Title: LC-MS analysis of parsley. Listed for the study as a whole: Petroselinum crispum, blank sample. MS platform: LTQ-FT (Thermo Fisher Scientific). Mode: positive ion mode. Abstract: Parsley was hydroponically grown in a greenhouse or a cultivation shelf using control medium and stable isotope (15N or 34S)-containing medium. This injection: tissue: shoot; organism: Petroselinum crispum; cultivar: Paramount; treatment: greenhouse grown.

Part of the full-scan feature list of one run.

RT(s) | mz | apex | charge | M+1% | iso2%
595 | 611.952 | 3.9e4 | - | - | -
595 | 681.699 | 3.8e4 | - | - | -
595 | 649.945 | 3.7e4 | - | - | -
595 | 369.924 | 3.2e4 | - | - | -
595 | 526.152 | 3.2e4 | - | - | -
595 | 441.973 | 2.9e4 | - | - | -
595 | 273.954 | 2.7e4 | - | - | -
597 | 561.196 | 1.3e5 | - | - | -
597 | 612.647 | 1.2e5 | - | - | -
597 | 690.620 | 1.2e5 | - | - | -
597 | 1124.115 | 1.1e5 | - | - | -
597 | 736.660 | 1.1e5 | - | - | -
597 | 748.644 | 1.1e5 | - | - | -
597 | 747.090 | 1.0e5 | - | - | -
597 | 1104.975 | 1.0e5 | - | - | -
597 | 526.202 | 9.7e4 | - | - | -
597 | 480.436 | 9.6e4 | - | - | -
597 | 677.022 | 9.6e4 | - | - | -
597 | 649.991 | 9.2e4 | - | - | -
597 | 581.590 | 8.6e4 | - | - | -
597 | 849.990 | 8.4e4 | - | - | -
597 | 675.750 | 7.7e4 | - | - | -
597 | 517.346 | 7.5e4 | - | - | -
597 | 483.072 | 6.7e4 | - | - | -
597 | 650.014 | 6.7e4 | - | - | -
597 | 1004.529 | 6.6e4 | - | - | -
597 | 560.759 | 6.3e4 | - | - | -
597 | 847.067 | 6.3e4 | - | - | -
597 | 789.277 | 6.2e4 | - | - | -
597 | 481.135 | 6.1e4 | - | - | -
597 | 1353.998 | 6.0e4 | - | - | -
597 | 296.970 | 5.7e4 | - | - | -
597 | 517.967 | 5.7e4 | 2 | 100 | -
597 | 517.222 | 4.8e4 | - | - | -
597 | 561.634 | 4.6e4 | - | - | -
597 | 518.713 | 4.4e4 | - | - | -
597 | 518.339 | 4.3e4 | - | - | -
597 | 356.456 | 4.1e4 | - | - | -
597 | 516.233 | 4.0e4 | - | - | -
597 | 208.039 | 3.9e4 | - | - | -
597 | 167.012 | 3.8e4 | - | - | -
597 | 502.269 | 3.8e4 | - | - | -
597 | 559.887 | 3.6e4 | - | - | -
597 | 750.988 | 3.6e4 | - | - | -
597 | 581.606 | 3.6e4 | - | - | -
597 | 218.984 | 3.5e4 | - | - | -
597 | 381.032 | 3.2e4 | - | - | -
597 | 285.972 | 3.1e4 | - | - | -
599 | 241.999 | 1.3e5 | - | - | -
599 | 1120.615 | 1.1e5 | - | - | -
599 | 1127.637 | 1.0e5 | - | - | -
599 | 1104.947 | 8.7e4 | - | - | -
599 | 1125.874 | 7.9e4 | - | - | -
599 | 519.212 | 7.6e4 | 2 | 62 | -
599 | 482.102 | 6.6e4 | - | - | -
599 | 966.122 | 6.5e4 | - | - | -
599 | 520.338 | 6.5e4 | - | - | -
599 | 520.464 | 6.3e4 | 2 | 67 | -
599 | 610.568 | 6.3e4 | - | - | -
599 | 441.998 | 5.5e4 | - | - | -
599 | 450.505 | 5.0e4 | - | - | -
599 | 481.779 | 4.3e4 | - | - | -
599 | 185.023 | 3.7e4 | - | - | -
599 | 1118.873 | 3.3e4 | - | - | -
599 | 169.045 | 3.1e4 | - | - | -
599 | 450.787 | 3.1e4 | - | - | -
599 | 334.844 | 2.7e4 | - | - | -
601 | 197.041 | 1.3e5 | - | - | -
601 | 736.641 | 1.2e5 | - | - | -
601 | 1381.154 | 1.2e5 | - | - | -
601 | 480.420 | 1.1e5 | - | - | -
601 | 967.420 | 1.1e5 | - | - | -
601 | 613.863 | 1.1e5 | - | - | -
601 | 1104.933 | 1.1e5 | - | - | -
601 | 1122.362 | 1.0e5 | - | - | -
601 | 563.834 | 1.0e5 | - | - | -
601 | 849.965 | 9.7e4 | - | - | -
601 | 441.987 | 7.7e4 | - | - | -
601 | 409.248 | 6.3e4 | - | - | -
601 | 611.606 | 5.9e4 | - | - | -
601 | 789.255 | 5.7e4 | - | - | -
601 | 516.974 | 5.1e4 | 2 | 68 | -
601 | 234.961 | 5.1e4 | - | - | -
601 | 502.259 | 4.7e4 | - | - | -
601 | 283.026 | 4.2e4 | - | - | -
601 | 190.002 | 3.6e4 | - | - | -
601 | 518.588 | 3.4e4 | - | - | -
601 | 315.706 | 2.9e4 | - | - | -
603 | 690.601 | 1.2e5 | - | - | -
603 | 552.477 | 7.2e4 | - | - | -
603 | 1004.495 | 6.2e4 | - | - | -
603 | 356.449 | 4.0e4 | - | - | -
603 | 562.512 | 3.9e4 | - | - | -
603 | 381.021 | 3.6e4 | - | - | -
605 | 381.028 | 4.2e4 | - | - | -
605 | 480.431 | 4.0e4 | - | - | -
605 | 151.035 | 3.6e4 | - | - | -
605 | 296.971 | 3.4e4 | - | - | -
644 | 642.831 | 2.7e4 | - | - | -
648 | 610.719 | 5.7e4 | - | - | -
648 | 660.686 | 2.9e4 | - | - | -
650 | 460.768 | 1.3e5 | 1 | 6 | 20
650 | 962.538 | 7.3e4 | 1 | 43 | 95
650 | 668.673 | 7.1e4 | - | - | -
650 | 753.634 | 6.8e4 | 1 | 57 | 21
650 | 669.672 | 6.8e4 | 1 | 62 | 22
650 | 526.757 | 5.9e4 | - | - | -
650 | 694.680 | 5.7e4 | - | - | -
650 | 778.642 | 5.2e4 | 1 | 15 | 65
650 | 442.796 | 5.0e4 | - | - | -
650 | 837.596 | 4.9e4 | 1 | 84 | 40
650 | 1048.498 | 4.3e4 | 1 | 37 | 39
650 | 752.635 | 4.2e4 | - | - | -
650 | 358.835 | 4.2e4 | - | - | -
650 | 862.602 | 4.2e4 | 1 | 18 | 88
650 | 584.712 | 4.0e4 | - | - | -
650 | 585.711 | 4.0e4 | - | - | -
650 | 836.596 | 3.9e4 | - | - | -
650 | 1046.499 | 3.9e4 | 1 | 50 | -
650 | 714.650 | 3.6e4 | - | - | -
650 | 703.666 | 3.5e4 | 1 | 47 | -
650 | 696.678 | 3.5e4 | - | - | -
650 | 882.573 | 3.4e4 | - | - | -
650 | 612.717 | 3.4e4 | - | - | -
650 | 745.647 | 3.4e4 | 1 | 54 | 30
650 | 798.612 | 3.3e4 | - | - | -
650 | 921.556 | 3.2e4 | 1 | 74 | 46
650 | 619.705 | 3.2e4 | 1 | 45 | -
650 | 630.689 | 3.2e4 | - | - | -
650 | 661.686 | 3.1e4 | 1 | 56 | -
650 | 744.648 | 3.1e4 | - | - | -
650 | 649.996 | 3.0e4 | - | - | -
650 | 586.710 | 2.9e4 | - | - | -
650 | 618.705 | 2.8e4 | - | - | -
650 | 702.667 | 2.8e4 | - | - | -
650 | 946.565 | 2.7e4 | - | - | -
650 | 546.728 | 2.7e4 | - | - | -
650 | 829.608 | 2.7e4 | 1 | 62 | -
655 | 714.631 | 4.4e4 | - | - | -
655 | 581.585 | 3.8e4 | - | - | -
655 | 672.650 | 3.7e4 | - | - | -
657 | 718.608 | 8.5e4 | 1 | 13 | -
657 | 802.570 | 6.7e4 | 1 | 16 | -
657 | 591.667 | 3.1e4 | - | - | -
657 | 700.637 | 2.9e4 | - | - | -
658 | 549.686 | 3.2e4 | - | - | -
658 | 633.647 | 3.2e4 | - | - | -
658 | 650.007 | 3.1e4 | - | - | -
658 | 675.628 | 2.9e4 | - | - | -
658 | 590.668 | 2.7e4 | - | - | -
660 | 382.763 | 7.8e4 | - | - | -
660 | 806.528 | 7.5e4 | 1 | 21 | 94
660 | 640.603 | 5.9e4 | - | - | -
660 | 212.842 | 5.5e4 | - | - | -
660 | 298.802 | 4.6e4 | - | - | -
660 | 974.450 | 3.1e4 | - | - | -
660 | 635.627 | 3.1e4 | - | - | -
660 | 812.485 | 2.7e4 | - | - | -
662 | 554.644 | 1.2e5 | 1 | 16 | 60
662 | 638.605 | 1.1e5 | - | - | -
662 | 722.567 | 9.4e4 | 1 | 23 | 79
662 | 470.683 | 8.7e4 | - | - | -
662 | 466.725 | 8.0e4 | - | - | -
662 | 432.727 | 6.8e4 | - | - | -
662 | 636.626 | 4.0e4 | 1 | 46 | 26
662 | 890.488 | 3.8e4 | 1 | 43 | 102
662 | 212.841 | 3.5e4 | - | - | -
662 | 622.631 | 3.1e4 | - | - | -
662 | 551.666 | 3.1e4 | - | - | -
662 | 976.449 | 3.1e4 | - | - | -
662 | 678.607 | 3.0e4 | - | - | -
662 | 532.714 | 2.9e4 | - | - | -
662 | 472.681 | 2.9e4 | - | - | -
662 | 762.568 | 2.8e4 | 1 | 69 | -
662 | 594.645 | 2.7e4 | - | - | -
662 | 552.665 | 2.6e4 | - | - | -
662 | 804.550 | 2.6e4 | 1 | 66 | -
664 | 634.647 | 9.5e4 | - | - | -
664 | 550.686 | 9.3e4 | - | - | -
664 | 616.675 | 3.8e4 | - | - | -
664 | 448.752 | 2.8e4 | - | - | -
664 | 784.598 | 2.7e4 | - | - | -
666 | 716.610 | 1.2e5 | - | - | -
666 | 800.572 | 9.3e4 | - | - | -
666 | 884.534 | 6.5e4 | - | - | -
666 | 886.531 | 5.6e4 | - | - | -
666 | 630.670 | 4.1e4 | 1 | 66 | -
666 | 1054.454 | 3.4e4 | - | - | -
666 | 1138.416 | 3.3e4 | - | - | -
668 | 756.612 | 4.7e4 | - | - | -
668 | 672.651 | 3.6e4 | 1 | 69 | -
668 | 526.202 | 3.3e4 | - | - | -
668 | 581.597 | 3.2e4 | - | - | -
668 | 650.019 | 3.1e4 | - | - | -
672 | 694.680 | 5.8e4 | - | - | -
672 | 702.668 | 3.2e4 | - | - | -
672 | 922.556 | 3.1e4 | - | - | -
673 | 274.873 | 4.0e4 | - | - | -
673 | 864.602 | 3.5e4 | - | - | -
673 | 336.949 | 3.2e4 | - | - | -
